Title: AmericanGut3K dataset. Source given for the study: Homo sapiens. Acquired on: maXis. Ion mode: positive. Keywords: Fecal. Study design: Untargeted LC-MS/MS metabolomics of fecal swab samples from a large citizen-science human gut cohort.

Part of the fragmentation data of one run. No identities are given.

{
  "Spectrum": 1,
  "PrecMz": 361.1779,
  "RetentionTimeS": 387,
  "peak_list": [[149.1297,58],[205.0010,87],[209.9616,60],[229.0301,58],[253.0043,56],[256.8817,63],[263.8601,60],[297.8267,58],[312.8383,58],[314.9357,69],[318.9097,101],[333.3636,76],[342.2489,63],[361.1793,999]]
}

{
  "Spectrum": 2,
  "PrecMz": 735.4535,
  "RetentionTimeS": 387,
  "peak_list": [[197.0984,83],[209.1136,116],[257.0253,95],[270.7296,95],[309.2594,89],[375.8997,86],[418.7693,89],[438.2189,113],[501.3452,86],[631.4124,95],[645.4285,104],[689.4677,98],[690.4479,158],[735.4490,999]]
}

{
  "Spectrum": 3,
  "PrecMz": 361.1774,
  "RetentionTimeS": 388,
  "peak_list": [[129.0670,68],[151.1402,78],[155.0135,71],[209.9496,73],[212.9436,76],[233.9937,73],[252.0129,83],[254.8986,80],[276.8643,105],[294.9181,110],[319.0137,80],[324.0930,78],[333.1525,78],[361.1758,999]]
}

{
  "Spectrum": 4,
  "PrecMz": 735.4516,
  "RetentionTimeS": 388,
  "peak_list": [[144.0910,104],[304.9732,98],[343.7944,137],[346.7771,117],[446.7280,127],[462.1237,104],[474.9913,156],[651.5144,104],[667.8629,111],[682.9589,98],[689.4534,221],[690.4427,107],[733.1723,153],[735.4547,999]]
}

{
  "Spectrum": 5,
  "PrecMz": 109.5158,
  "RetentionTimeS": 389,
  "peak_list": [[77.9997,98],[86.0099,48],[86.9544,63],[87.0034,935],[90.9491,28],[95.0118,95],[96.0097,999],[96.0991,47],[98.0184,53],[99.0165,93],[99.9451,39],[105.0139,251],[106.0098,31]]
}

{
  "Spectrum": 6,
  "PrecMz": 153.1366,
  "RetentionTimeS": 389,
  "peak_list": [[93.0057,75],[111.9627,85],[113.9592,75],[127.9361,89],[143.0097,109],[144.9808,92],[153.1388,999]]
}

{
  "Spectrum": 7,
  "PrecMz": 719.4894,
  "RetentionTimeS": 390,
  "peak_list": [[80.9450,84],[117.0707,87],[184.9337,84],[193.9333,114],[299.1508,107],[355.0839,87],[425.2175,80],[488.8993,114],[537.3550,94],[554.5219,87],[570.9927,114],[598.9018,124],[705.0516,117],[719.4915,999]]
}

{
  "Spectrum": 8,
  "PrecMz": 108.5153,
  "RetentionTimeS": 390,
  "peak_list": [[86.0046,186],[87.0038,714],[88.9510,55],[90.9041,52],[95.0138,60],[96.0100,999],[98.0130,77],[104.0118,63],[105.0137,96]]
}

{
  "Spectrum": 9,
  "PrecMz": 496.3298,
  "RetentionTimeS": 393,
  "peak_list": [[87.0434,81],[145.0836,113],[151.0135,78],[175.1321,197],[201.0301,67],[227.0840,72],[239.9706,81],[316.9825,75],[346.2332,113],[361.1244,70],[422.2425,81],[454.3798,93],[456.2262,84],[496.3250,999]]
}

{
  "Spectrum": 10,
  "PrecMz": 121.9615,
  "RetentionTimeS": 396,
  "peak_list": [[97.9565,144],[98.9502,144],[99.9478,144],[113.9634,999],[117.9586,299]]
}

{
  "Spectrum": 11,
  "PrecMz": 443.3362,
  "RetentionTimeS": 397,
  "peak_list": [[108.0880,563],[153.1367,589],[160.0051,871],[174.9791,615],[208.8878,666],[263.0052,999],[264.8763,692],[275.9810,922],[292.8341,768],[330.9530,666],[333.2636,538],[344.9040,538],[387.1299,615],[391.9538,640]]
}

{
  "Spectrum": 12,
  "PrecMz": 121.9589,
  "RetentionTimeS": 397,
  "peak_list": [[80.9394,135],[88.9519,276],[90.9472,567],[96.9952,170],[98.9487,163],[113.9627,999],[117.9584,354],[118.0905,149]]
}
